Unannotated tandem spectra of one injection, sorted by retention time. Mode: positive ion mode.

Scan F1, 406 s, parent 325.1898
Mass | 99.0844 | 102.9229 | 109.0994 | 114.0697 | 121.0933 | 131.0844 | 133.0986 | 134.1019 | 135.1169 | 136.8558 | 136.8977 | 136.9320 | 137.1024 | 140.9169 | 146.1015 | 154.9431 | 171.1223 | 191.0365 | 194.0159 | 205.9245 | 211.9683 | 214.9254 | 216.8915 | 217.0204 | 222.9832 | 239.1322 | 241.8572 | 245.8593 | 250.8593 | 256.8895 | 263.8921 | 268.9058 | 275.1527 | 299.9063 | 312.9818 | 321.1955
Intensity | 277 | 248 | 223 | 204 | 233 | 204 | 204 | 204 | 204 | 214 | 204 | 359 | 219 | 248 | 209 | 335 | 252 | 252 | 301 | 272 | 219 | 243 | 214 | 243 | 291 | 1000 | 233 | 214 | 384 | 209 | 233 | 233 | 340 | 306 | 214 | 248

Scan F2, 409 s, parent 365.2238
Mass | 91.0562 | 105.0688 | 106.0835 | 109.1028 | 118.9086 | 121.0057 | 136.9233 | 142.9988 | 143.0820 | 154.0832 | 166.9606 | 183.9018 | 184.0609 | 189.1260 | 191.0394 | 194.0105 | 207.1104 | 223.0873 | 224.1964 | 239.1325 | 240.1377 | 241.0263 | 245.8782 | 251.9162 | 257.1418 | 257.1832 | 258.0947 | 258.1330 | 275.1526 | 293.8840 | 296.8945 | 329.8839 | 330.2126 | 350.3441 | 357.1740 | 363.2420
Intensity | 80 | 90 | 78 | 81 | 78 | 78 | 127 | 78 | 78 | 115 | 87 | 99 | 115 | 81 | 89 | 85 | 85 | 110 | 78 | 1000 | 135 | 87 | 89 | 89 | 771 | 87 | 81 | 89 | 331 | 83 | 80 | 90 | 85 | 101 | 83 | 172

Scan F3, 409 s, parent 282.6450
Mass | 133.1000 | 135.0569 | 135.1193 | 136.9265 | 143.0511 | 144.0017 | 149.0167 | 150.0183 | 153.0613 | 177.9383 | 186.0760 | 192.9558 | 195.1254 | 198.9443 | 211.9752 | 218.1027 | 221.9244 | 223.1051 | 224.9143 | 224.9228 | 231.1774 | 234.8924 | 239.1328 | 239.9318 | 241.1344 | 242.8943 | 242.9366 | 243.1640 | 244.9226 | 254.9231 | 257.1410 | 258.1505 | 259.1370 | 262.9279 | 269.9242 | 275.1495
Intensity | 208 | 376 | 208 | 322 | 243 | 282 | 257 | 327 | 262 | 252 | 337 | 564 | 218 | 223 | 233 | 228 | 257 | 213 | 218 | 213 | 282 | 292 | 1000 | 243 | 332 | 262 | 238 | 371 | 277 | 213 | 470 | 287 | 267 | 282 | 228 | 723

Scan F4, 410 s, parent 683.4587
Mass | 149.0847 | 184.0662 | 193.1198 | 239.1328 | 270.1169 | 275.1562 | 304.0491 | 341.2018 | 349.1967 | 355.2427 | 361.2361 | 363.2266 | 364.2276 | 364.6831 | 369.1971 | 375.1749 | 397.2423 | 398.1622 | 423.8186 | 439.1485 | 439.3141 | 462.1495 | 490.1339 | 490.5125 | 512.1647 | 520.1735 | 528.3130 | 564.2436 | 579.6685 | 582.7650 | 586.9867 | 602.7124 | 619.3632 | 641.3314 | 652.8324 | 673.0374
Intensity | 615 | 518 | 759 | 1000 | 615 | 807 | 675 | 578 | 687 | 603 | 542 | 603 | 591 | 687 | 627 | 518 | 554 | 735 | 578 | 615 | 675 | 615 | 759 | 530 | 566 | 747 | 675 | 518 | 663 | 530 | 675 | 518 | 518 | 506 | 796 | 687

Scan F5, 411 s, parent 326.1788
Mass | 70.0987 | 101.9490 | 110.9716 | 115.0615 | 117.0665 | 152.0538 | 154.9442 | 155.0374 | 164.0753 | 172.9453 | 179.0301 | 179.9810 | 185.9107 | 187.1407 | 193.9524 | 197.9798 | 200.0779 | 204.8988 | 209.1067 | 211.9570 | 213.0293 | 225.1292 | 227.0964 | 237.8943 | 239.1333 | 239.1810 | 240.1389 | 242.9192 | 247.1144 | 251.1595 | 257.1431 | 260.9229 | 272.8853 | 275.1498 | 289.8962 | 324.2389
Intensity | 195 | 211 | 191 | 183 | 228 | 191 | 293 | 215 | 211 | 252 | 199 | 199 | 228 | 187 | 187 | 211 | 211 | 211 | 183 | 191 | 187 | 219 | 207 | 191 | 1000 | 191 | 179 | 224 | 207 | 199 | 589 | 215 | 248 | 622 | 183 | 179

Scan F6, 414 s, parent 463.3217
Mass | 115.0681 | 119.0259 | 122.0976 | 127.0416 | 131.1371 | 142.0661 | 144.1020 | 154.9410 | 156.0766 | 165.0651 | 190.1037 | 200.9341 | 214.9929 | 231.9160 | 265.0244 | 274.1615 | 284.1937 | 299.0881 | 309.8774 | 313.0775 | 327.2141 | 333.8179 | 337.1666 | 339.0584 | 347.3865 | 352.9710 | 359.2518 | 367.1978 | 377.2078 | 378.8248 | 384.1761 | 393.2546 | 397.1954 | 405.8806 | 416.0374 | 433.2095
Intensity | 504 | 558 | 459 | 477 | 423 | 486 | 459 | 423 | 414 | 405 | 496 | 558 | 423 | 405 | 459 | 405 | 432 | 423 | 603 | 414 | 405 | 405 | 775 | 468 | 441 | 441 | 468 | 441 | 1000 | 513 | 468 | 414 | 477 | 532 | 496 | 477

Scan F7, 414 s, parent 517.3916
Mass | 95.0863 | 99.9634 | 127.0326 | 163.0380 | 163.9787 | 181.9954 | 188.1133 | 201.0778 | 209.0236 | 219.0437 | 243.0187 | 249.0720 | 251.1000 | 269.2032 | 275.1533 | 291.0521 | 299.0744 | 304.1259 | 309.1114 | 309.8704 | 319.1897 | 331.8736 | 343.2927 | 358.0920 | 366.2573 | 371.1554 | 375.3307 | 375.4540 | 385.8419 | 395.4775 | 411.0240 | 412.0041 | 415.2389 | 420.0090 | 424.3352 | 425.9299
Intensity | 703 | 635 | 960 | 635 | 595 | 662 | 811 | 676 | 662 | 730 | 662 | 608 | 622 | 608 | 622 | 622 | 703 | 676 | 689 | 662 | 703 | 824 | 676 | 838 | 703 | 1000 | 662 | 635 | 757 | 676 | 622 | 716 | 635 | 771 | 730 | 716

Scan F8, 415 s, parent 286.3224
Mass | 104.1086 | 105.0663 | 106.0120 | 109.1092 | 115.0510 | 117.0300 | 119.0390 | 121.0562 | 122.9978 | 125.9882 | 142.0116 | 145.0175 | 153.1125 | 156.8899 | 160.9251 | 161.0663 | 177.0247 | 179.0436 | 194.9202 | 200.0894 | 203.0477 | 208.9374 | 209.1127 | 212.9339 | 213.0557 | 216.9403 | 222.9074 | 224.8926 | 233.1287 | 235.9147 | 244.8881 | 244.9282 | 251.0986 | 258.0599 | 268.8771 | 269.9159
Intensity | 439 | 393 | 486 | 533 | 393 | 374 | 514 | 430 | 430 | 486 | 411 | 691 | 523 | 411 | 411 | 514 | 430 | 383 | 1000 | 383 | 448 | 551 | 383 | 514 | 458 | 598 | 411 | 505 | 448 | 448 | 523 | 411 | 383 | 402 | 393 | 533

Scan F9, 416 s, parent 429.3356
Mass | 133.0978 | 140.1459 | 171.0887 | 172.0784 | 174.0427 | 177.0722 | 182.0999 | 184.0719 | 191.1605 | 192.8962 | 195.0672 | 226.9557 | 247.1676 | 251.9101 | 264.8785 | 267.1671 | 270.8889 | 271.1049 | 271.1704 | 272.8854 | 276.8542 | 283.1219 | 285.1732 | 292.8932 | 303.1825 | 310.8829 | 324.3332 | 329.1254 | 331.9132 | 344.1512 | 354.1933 | 364.8581 | 383.2450 | 402.1716 | 402.2434 | 415.2750
Intensity | 373 | 445 | 381 | 492 | 445 | 365 | 389 | 381 | 381 | 373 | 445 | 381 | 365 | 484 | 413 | 1000 | 468 | 405 | 429 | 508 | 413 | 373 | 587 | 405 | 421 | 381 | 619 | 365 | 452 | 373 | 397 | 508 | 413 | 413 | 381 | 413

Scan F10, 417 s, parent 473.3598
Mass | 110.9738 | 147.0115 | 152.0539 | 160.0031 | 183.0321 | 184.0611 | 189.1070 | 193.0122 | 197.0048 | 210.0740 | 231.0416 | 235.8901 | 237.0243 | 245.0684 | 255.0661 | 263.0470 | 273.1680 | 275.1564 | 276.9766 | 277.0593 | 291.1638 | 294.0615 | 295.1260 | 306.7979 | 315.3752 | 323.2159 | 330.8672 | 338.8677 | 359.2326 | 366.9955 | 374.0604 | 379.3665 | 396.8148 | 403.9839 | 423.8803 | 429.2597
Intensity | 363 | 355 | 403 | 347 | 435 | 371 | 347 | 371 | 339 | 395 | 355 | 331 | 363 | 339 | 339 | 411 | 403 | 379 | 435 | 331 | 403 | 339 | 1000 | 403 | 403 | 387 | 395 | 492 | 395 | 339 | 419 | 395 | 419 | 379 | 516 | 331

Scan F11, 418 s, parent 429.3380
Mass | 86.8818 | 116.0297 | 123.0484 | 177.0510 | 178.0763 | 197.0996 | 200.1904 | 205.0383 | 208.1418 | 221.0460 | 233.8971 | 249.1627 | 261.2152 | 267.1614 | 267.1906 | 286.1756 | 287.3460 | 298.8608 | 298.8849 | 300.8991 | 306.0181 | 314.8321 | 324.3200 | 325.1417 | 325.3372 | 330.8381 | 340.2231 | 341.8755 | 364.8959 | 368.8068 | 383.1992 | 386.1774 | 393.9207 | 395.3901 | 401.2111 | 427.2393
Intensity | 557 | 696 | 582 | 557 | 632 | 544 | 721 | 544 | 620 | 632 | 595 | 658 | 544 | 898 | 632 | 1000 | 658 | 645 | 595 | 595 | 620 | 595 | 607 | 645 | 797 | 721 | 607 | 620 | 557 | 620 | 595 | 595 | 835 | 595 | 569 | 582

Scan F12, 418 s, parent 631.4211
Mass | 104.1025 | 131.0049 | 155.1116 | 209.1096 | 237.1620 | 249.1752 | 270.3207 | 282.0256 | 287.9969 | 289.9538 | 296.0695 | 313.1335 | 317.1430 | 327.1943 | 327.2607 | 328.1934 | 329.2039 | 359.2099 | 362.8820 | 363.4389 | 389.2036 | 398.2139 | 405.3155 | 457.2092 | 469.2808 | 481.2567 | 489.8304 | 490.7496 | 493.1098 | 504.2628 | 520.6046 | 579.6639 | 584.3069 | 589.3400 | 590.7696 | 616.8870
Intensity | 100 | 107 | 97 | 97 | 125 | 100 | 102 | 102 | 122 | 97 | 112 | 115 | 102 | 1000 | 117 | 247 | 105 | 115 | 140 | 135 | 102 | 140 | 140 | 112 | 102 | 100 | 132 | 105 | 100 | 132 | 105 | 110 | 112 | 102 | 105 | 110

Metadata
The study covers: Acropora yongei, Pocillopora damicornis, Bryopsis, Halimeda
Acquired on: maXis
Study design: Laboratory experiment in which the coral Acropora yongei was placed in direct and indirect interaction with two algae species, another coral species, and cold temperature. The design tests how these interactions alter coral and algal metabolite profiles.
This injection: method: maXis instrument
Data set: coral-algae laboratory interaction experiments
